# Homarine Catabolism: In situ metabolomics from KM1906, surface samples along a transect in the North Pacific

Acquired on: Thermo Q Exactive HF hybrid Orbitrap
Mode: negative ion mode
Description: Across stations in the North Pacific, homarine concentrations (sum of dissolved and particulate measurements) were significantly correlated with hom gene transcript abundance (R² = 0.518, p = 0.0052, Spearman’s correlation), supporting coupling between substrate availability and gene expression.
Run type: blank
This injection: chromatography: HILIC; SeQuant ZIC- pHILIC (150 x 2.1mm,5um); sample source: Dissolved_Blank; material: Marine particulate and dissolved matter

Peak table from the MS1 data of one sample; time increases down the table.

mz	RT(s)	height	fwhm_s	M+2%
155.019	228	6.2e4	15	-
238.128	228	5.2e4	6	-
139.014	228	3.2e5	15	-
111.019	229	2.0e5	22	-
227.089	229	1.1e5	12	-
215.002	230	1.5e5	18	-
134.035	230	1.0e5	20	-
146.024	230	9.2e4	53	-
336.899	231	1.0e5	77	-
117.018	231	5.8e4	11	-
95.024	232	3.2e5	32	-
91.029	232	2.6e5	6	-
82.040	232	2.5e5	6	-
132.056	232	2.3e5	6	-
65.013	232	1.5e5	5	-
68.013	232	1.4e5	9	-
82.029	232	1.3e5	7	-
92.024	232	1.2e5	18	-
107.024	232	1.0e5	8	-
148.051	232	1.0e5	7	-
121.051	232	9.1e4	9	-
118.040	232	8.1e4	10	-
81.045	232	7.8e4	7	-
201.023	232	7.1e4	8	-
148.040	232	6.8e4	21	-
228.932	233	6.0e4	16	-
144.975	233	5.3e4	15	-
227.090	234	8.4e4	6	-
227.202	234	7.4e4	54	-
114.029	235	7.8e4	16	-
109.941	236	7.4e4	28	-
171.067	236	4.5e4	5	-
151.039	238	6.8e4	8	-
168.050	238	6.3e4	8	-
108.045	238	2.5e5	15	-
164.035	238	1.5e5	47	-
190.014	238	9.4e4	36	-
249.970	238	6.9e4	12	-
155.946	238	4.8e4	5	-
120.045	239	1.0e5	41	-
